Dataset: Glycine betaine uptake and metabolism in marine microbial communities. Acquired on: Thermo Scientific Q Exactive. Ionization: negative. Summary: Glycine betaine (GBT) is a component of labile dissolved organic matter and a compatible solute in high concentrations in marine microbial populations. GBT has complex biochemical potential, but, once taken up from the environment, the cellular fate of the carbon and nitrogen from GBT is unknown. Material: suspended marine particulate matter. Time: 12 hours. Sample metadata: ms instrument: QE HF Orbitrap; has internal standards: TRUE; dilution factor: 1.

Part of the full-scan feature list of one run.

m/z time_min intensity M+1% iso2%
229.1441 1.81 2.8e5 - -
184.0620 1.81 2.7e5 - -
84.0191 1.81 2.6e5 - -
149.0458 1.81 2.5e5 - -
137.0346 1.81 2.4e5 - -
96.0078 1.81 2.3e5 - -
98.0347 1.81 2.2e5 - -
227.2012 1.81 2.0e5 - -
165.0773 1.81 1.9e5 - -
191.0932 1.81 1.9e5 - -
309.1709 1.81 1.8e5 - -
148.0618 1.81 1.8e5 - -
164.0820 1.81 1.8e5 - -
123.0187 1.81 1.7e5 - -
94.0034 1.81 1.5e5 - -
72.9918 1.81 1.5e5 - -
123.9009 1.81 1.0e5 - -
193.0897 1.82 4.3e5 - -
173.0824 1.82 3.5e5 - -
61.0041 1.82 2.4e5 - -
135.0553 1.82 2.3e5 - -
200.0935 1.82 2.2e5 - -
201.0775 1.82 1.7e5 - -
152.0455 1.82 1.3e5 - -
113.0345 1.82 1.3e5 - -
174.0664 1.82 1.1e5 - -
293.1757 1.84 7.8e5 - -
60.9784 1.84 3.0e5 - -
289.1808 1.84 2.1e5 - -
122.9664 1.84 1.3e5 - -
115.0388 1.84 1.1e5 - -
157.0510 1.85 1.0e6 - -
130.0399 1.85 1.0e6 - -
118.0399 1.85 1.0e6 - -
144.0557 1.85 7.8e5 - -
190.0727 1.85 3.8e5 - -
185.0823 1.85 3.1e5 - -
174.0776 1.85 3.1e5 - -
239.1054 1.85 2.6e5 - -
161.0459 1.85 2.3e5 - -
221.1541 1.85 1.8e5 - -
201.1490 1.87 5.3e5 - -
187.1332 1.88 9.2e5 - -
401.0878 1.88 4.2e5 - -
305.1758 1.88 2.0e5 - -
294.1790 1.88 1.8e5 - -
185.1539 1.90 6.7e5 - -
182.0087 1.90 2.0e5 - -
210.1495 1.91 1.4e5 - -
336.3269 1.91 1.1e5 - -
253.1444 1.93 6.7e5 - -
188.1366 1.93 1.2e5 - -
209.1542 1.95 2.5e5 - -
157.0114 1.96 1.2e5 - -
213.1490 1.98 2.3e5 - -
119.0603 1.98 1.9e5 - -
63.9994 1.98 1.6e5 - -
217.1439 1.98 1.5e5 - -
169.1224 1.98 1.2e5 - -
213.0881 1.98 1.2e5 - -
160.9105 1.99 9.0e5 - -
176.8424 1.99 3.6e5 - -
211.1334 1.99 3.4e5 - -
604.8513 1.99 3.1e5 - -
180.8392 1.99 2.5e5 - -
392.8465 1.99 2.3e5 - -
228.9315 1.99 1.0e5 - -
178.8425 2.01 4.1e5 - -
390.8474 2.01 2.6e5 - -
100.0028 2.01 1.7e5 - -
196.1339 2.01 1.4e5 - -
96.9686 2.01 1.1e5 - -
177.0913 2.02 8.7e5 - -
93.0081 2.02 3.9e5 - -
227.8846 2.02 2.4e5 - -
74.0234 2.02 2.0e5 - -
111.0188 2.02 2.0e5 - -
383.8812 2.02 1.9e5 - -
187.0970 2.02 1.8e5 - -
127.0501 2.02 1.6e5 - -
87.0187 2.02 1.4e5 - -
133.0590 2.02 1.2e5 - -
159.1017 2.04 1.0e6 - -
68.0129 2.04 8.2e5 - -
136.0505 2.04 7.8e5 - -
82.0286 2.04 7.7e5 - -
66.0085 2.04 7.0e5 - -
133.0508 2.04 7.0e5 - -
61.0173 2.04 6.6e5 - -
111.0552 2.04 6.2e5 - -
150.0662 2.04 6.0e5 - -
171.0667 2.04 5.5e5 - -
110.0347 2.04 5.4e5 - -
165.0184 2.04 3.9e5 - -
108.0555 2.04 3.8e5 - -
125.0344 2.04 2.4e5 - -
187.0617 2.04 2.3e5 - -
229.1806 2.04 2.2e5 - -
116.0242 2.04 2.1e5 - -
560.8753 2.04 1.7e5 - -
155.1067 2.04 1.6e5 - -
146.0349 2.04 1.6e5 - -
231.9739 2.04 1.5e5 - -
121.0507 2.05 8.8e5 - -
130.0399 2.05 8.4e5 - -
105.0446 2.05 7.7e5 - -
124.0504 2.05 7.0e5 - -
186.0777 2.05 6.5e5 - -
138.0661 2.05 5.5e5 - -
95.0238 2.05 5.2e5 - -
162.0664 2.05 4.5e5 - -
172.0621 2.05 4.2e5 - -
67.0289 2.05 3.5e5 - -
160.0619 2.05 3.4e5 - -
161.0824 2.05 2.8e5 - -
184.0620 2.05 2.6e5 - -
160.0507 2.05 2.4e5 - -
173.0459 2.05 2.2e5 - -
199.1332 2.05 2.0e5 - -
156.0557 2.05 1.9e5 - -
113.0344 2.05 1.7e5 - -
61.0166 2.07 1.0e6 - -
227.1286 2.07 2.1e5 - -
112.9844 2.09 4.5e5 - -
213.9633 2.09 4.1e5 - -
203.1283 2.09 1.5e5 - -
60.8694 2.10 6.2e5 - -
61.0043 2.10 4.5e5 - -
185.0270 2.10 2.2e5 - -
201.1127 2.10 1.6e5 - -
115.0389 2.10 1.4e5 - -
61.0273 2.12 3.0e5 - -
165.0400 2.12 1.5e5 - -
60.9565 2.13 3.7e5 - -
155.0705 2.16 2.3e5 - -
185.1174 2.16 2.3e5 - -
141.0910 2.16 1.8e5 - -
189.1125 2.16 1.1e5 - -
199.0064 2.18 3.5e5 - -
184.0970 2.18 2.2e5 - -
336.3272 2.18 1.4e5 - -
162.9591 2.18 1.3e5 - -
281.2483 2.18 9.9e4 - -
168.1020 2.20 2.5e5 - -
560.8755 2.20 1.9e5 - -
188.9385 2.20 8.9e4 - -
145.0859 2.21 7.6e5 - -
157.0510 2.21 6.8e5 - -
210.0780 2.21 3.0e5 - -
183.0667 2.21 1.9e5 - -
133.0589 2.21 1.3e5 - -
158.0714 2.21 1.3e5 - -
180.0327 2.23 3.5e5 - -
137.0232 2.23 3.4e5 - -
165.9629 2.23 3.0e5 - -
213.0885 2.23 2.9e5 - -
61.0367 2.23 2.0e5 - -
92.0493 2.23 1.6e5 - -
179.0341 2.24 9.8e5 - -
202.1230 2.24 2.5e5 - -
183.1019 2.24 1.7e5 - -
201.1489 2.26 4.8e5 - -
171.0111 2.26 4.2e5 - -
123.0664 2.27 4.1e5 - -
135.0664 2.27 4.0e5 - -
93.0081 2.27 3.4e5 - -
202.0727 2.27 3.2e5 - -
170.0272 2.27 2.9e5 - -
187.0616 2.27 2.7e5 - -
188.0932 2.27 2.3e5 - -
158.0462 2.27 2.1e5 - -
201.0889 2.27 1.4e5 - -
175.0969 2.27 1.3e5 - -
96.9762 2.27 1.1e5 - -
119.0239 2.27 1.0e5 - -
129.0546 2.29 3.0e5 - -
227.8770 2.29 2.4e5 - -
61.0087 2.29 1.8e5 - -
127.0752 2.29 1.3e5 - -
193.0500 2.30 2.9e5 - -
61.0050 2.30 2.1e5 - -
242.1760 2.32 2.9e5 - -
102.0548 2.32 1.6e5 - -
87.0075 2.32 1.3e5 - -
61.0266 2.33 3.5e5 - -
149.0597 2.33 3.3e5 - -
171.1018 2.35 5.5e5 - -
154.0864 2.35 3.4e5 - -
134.0058 2.35 2.5e5 - -
383.0959 2.35 1.7e5 - -
227.2012 2.35 1.3e5 - -
163.0756 2.37 1.8e5 - -
169.0658 2.37 1.5e5 - -
123.0188 2.37 1.4e5 - -
60.9825 2.38 9.1e5 - -
199.0970 2.38 2.0e5 - -
137.0345 2.40 2.4e5 - -
214.0798 2.41 2.4e5 - -
203.1283 2.41 1.3e5 - -
100.0028 2.41 8.0e4 - -
178.0535 2.43 6.9e5 - -
190.0727 2.43 3.2e5 - -
197.0610 2.43 1.6e5 - -
187.1332 2.44 6.3e5 - -
60.8694 2.44 6.3e5 - -
169.0078 2.44 3.5e5 - -
170.0814 2.44 2.4e5 - -
311.1686 2.44 1.4e5 - -
125.0757 2.44 1.3e5 - -
281.2483 2.44 1.2e5 - -
61.0022 2.46 5.2e5 - -
60.9794 2.46 4.4e5 - -
325.1859 2.46 2.3e5 - -
148.0696 2.46 2.2e5 - -
111.0188 2.46 2.0e5 - -
102.0548 2.46 1.4e5 - -
228.1602 2.46 1.3e5 - -
117.0190 2.46 9.0e4 - -
157.0510 2.47 1.0e6 - -
68.0129 2.47 1.0e6 - -
110.0347 2.47 9.9e5 - -
122.0347 2.47 9.5e5 - -
138.0661 2.47 9.3e5 - -
118.0399 2.47 9.1e5 - -
124.0505 2.47 8.8e5 - -
177.0773 2.47 8.7e5 - -
66.0085 2.47 8.6e5 - -
95.0238 2.47 7.8e5 - -
173.0822 2.47 7.8e5 - -
107.0239 2.47 6.7e5 - -
198.0779 2.47 6.6e5 - -
108.0555 2.47 6.5e5 - -
96.0555 2.47 6.3e5 - -
162.0664 2.47 6.1e5 - -
172.0620 2.47 6.0e5 - -
144.0557 2.47 5.7e5 - -
175.0617 2.47 5.6e5 - -
134.0713 2.47 5.5e5 - -
189.0774 2.47 5.4e5 - -
161.0823 2.47 5.2e5 - -
65.9972 2.47 5.1e5 - -
104.0242 2.47 5.1e5 - -
97.0395 2.47 4.8e5 - -
149.0458 2.47 4.7e5 - -
200.0935 2.47 4.7e5 - -
225.0890 2.47 4.6e5 - -
67.0289 2.47 4.3e5 - -
184.0621 2.47 4.2e5 - -
121.0395 2.47 4.1e5 - -
116.0242 2.47 4.1e5 - -
90.0085 2.47 4.0e5 - -
162.0776 2.47 4.0e5 - -
216.0886 2.47 3.9e5 - -
174.0777 2.47 3.9e5 - -
187.0616 2.47 3.7e5 - -
135.0553 2.47 3.5e5 - -
173.0459 2.47 3.4e5 - -
165.0772 2.47 3.3e5 - -
160.0619 2.47 3.3e5 - -
202.0728 2.47 3.3e5 - -
201.0774 2.47 3.3e5 - -
213.0887 2.47 3.3e5 - -
161.0459 2.47 3.0e5 - -
210.0780 2.47 3.0e5 - -
160.0507 2.47 2.9e5 - -
196.0622 2.47 2.9e5 - -
188.0932 2.47 2.9e5 - -
156.0557 2.47 2.6e5 - -
228.0889 2.47 2.6e5 - -
204.0885 2.47 2.6e5 - -
61.0267 2.47 2.4e5 - -
183.0667 2.47 2.2e5 - -
151.0615 2.47 2.2e5 - -
135.0301 2.47 2.1e5 - -
146.0349 2.47 2.1e5 - -
191.0931 2.47 2.1e5 - -
84.0191 2.47 2.1e5 - -
169.0510 2.47 2.0e5 - -
94.0285 2.47 2.0e5 - -
142.0400 2.47 2.0e5 - -
218.1044 2.47 1.9e5 - -
164.0820 2.47 1.9e5 - -
166.0614 2.47 1.8e5 - -
127.0501 2.47 1.6e5 - -
179.0566 2.47 1.6e5 - -
189.1125 2.47 1.4e5 - -
203.0930 2.47 1.2e5 - -
281.1607 2.49 3.3e5 - -
185.1175 2.49 1.2e5 - -
159.1018 2.50 3.2e5 - -
133.0397 2.50 2.4e5 - -
239.1057 2.50 2.4e5 - -
150.0298 2.50 1.4e5 - -
134.0349 2.52 7.9e5 - -
136.0504 2.52 7.7e5 - -
61.0174 2.52 5.1e5 - -
135.0441 2.52 3.6e5 - -
154.9976 2.52 2.4e5 - -
61.0165 2.53 1.0e6 - -
99.0187 2.53 4.5e5 - -
114.0184 2.53 4.2e5 - -
93.0082 2.53 3.6e5 - -
125.0344 2.53 2.5e5 - -
158.0463 2.53 2.4e5 - -
61.0049 2.53 2.1e5 - -
142.0989 2.53 2.0e5 - -
150.0009 2.53 1.9e5 - -
152.0456 2.53 1.7e5 - -
141.0005 2.53 1.3e5 - -
188.9387 2.53 9.9e4 - -
162.9590 2.55 1.3e5 - -
61.9910 2.56 1.3e5 - -
156.9956 2.58 2.1e5 - -
80.0105 2.58 1.7e5 - -
239.1398 2.58 1.5e5 - -
228.9316 2.58 1.2e5 - -
165.0400 2.59 2.8e5 - -
140.0706 2.59 2.2e5 - -
87.0075 2.59 1.3e5 - -
96.9761 2.59 1.1e5 - -
167.0865 2.61 4.4e5 - -
61.0268 2.61 2.6e5 - -
137.9395 2.61 1.6e5 - -
336.3271 2.61 1.3e5 - -
156.0656 2.63 1.2e5 - -
96.9588 2.64 8.5e5 - -
151.0391 2.64 2.0e5 - -
63.9994 2.64 1.9e5 - -
173.1174 2.66 9.7e5 - -
169.0863 2.66 1.6e5 - -
237.1242 2.67 1.0e6 17 -
135.0910 2.67 5.2e5 - -
104.0163 2.67 4.0e5 - -
91.9558 2.67 3.5e5 - -
185.0814 2.67 3.3e5 - -
205.1592 2.67 3.2e5 - -
271.1916 2.67 2.4e5 - -
193.0660 2.67 2.3e5 - -
451.3289 2.69 6.6e5 - -
514.3240 2.69 6.2e5 - -
157.0861 2.69 4.9e5 - -
143.0703 2.69 4.4e5 - -
215.1284 2.69 2.3e5 - -
189.1125 2.69 2.2e5 - -
199.0970 2.69 2.1e5 - -
560.8759 2.69 1.6e5 - -
188.0929 2.69 1.5e5 - -
128.0341 2.69 1.1e5 - -
243.1599 2.70 9.9e5 - -
66.0085 2.70 7.8e5 - -
140.0092 2.70 5.9e5 - -
76.9867 2.70 5.8e5 - -
117.0545 2.70 5.3e5 - -
129.0546 2.70 4.1e5 - -
213.0116 2.70 3.8e5 - -
312.1707 2.70 3.4e5 - -
273.1710 2.70 3.2e5 - -
74.0234 2.70 3.0e5 - -
187.0969 2.70 2.6e5 - -
259.1550 2.70 2.6e5 - -
175.0969 2.70 2.0e5 - -
115.0388 2.70 1.5e5 - -
227.8729 2.73 2.3e5 - -
80.9155 2.73 1.3e5 - -
131.0352 2.75 9.6e5 - -
68.0129 2.75 8.7e5 - -
123.0552 2.75 8.6e5 - -
82.0285 2.75 8.3e5 - -
134.0348 2.75 8.0e5 - -
133.0508 2.75 7.9e5 - -
159.0666 2.75 7.6e5 - -
60.8694 2.75 7.6e5 - -
171.0667 2.75 6.8e5 - -
122.0348 2.75 6.0e5 - -
111.0551 2.75 5.8e5 - -
95.0238 2.75 5.5e5 - -
110.0347 2.75 5.5e5 - -
175.0617 2.75 5.3e5 - -
177.0773 2.75 5.3e5 - -
108.0554 2.75 4.6e5 - -
173.0822 2.75 4.0e5 - -
108.0191 2.75 4.0e5 - -
134.0713 2.75 3.6e5 - -
65.9972 2.75 3.5e5 - -
161.0459 2.75 3.4e5 - -
135.0665 2.75 3.2e5 - -
189.0773 2.75 3.0e5 - -
184.0620 2.75 2.3e5 - -
111.0188 2.75 2.3e5 - -
186.1128 2.75 2.1e5 - -
125.0344 2.75 2.0e5 - -
94.0285 2.75 1.9e5 - -
96.0079 2.75 1.2e5 - -
85.0282 2.78 3.6e5 - -
229.1441 2.78 2.6e5 - -
72.9919 2.78 1.4e5 - -
134.8935 2.79 1.2e5 - -
102.0548 2.79 1.2e5 - -
560.8749 2.82 1.4e5 - -
154.0864 2.82 1.0e5 - -
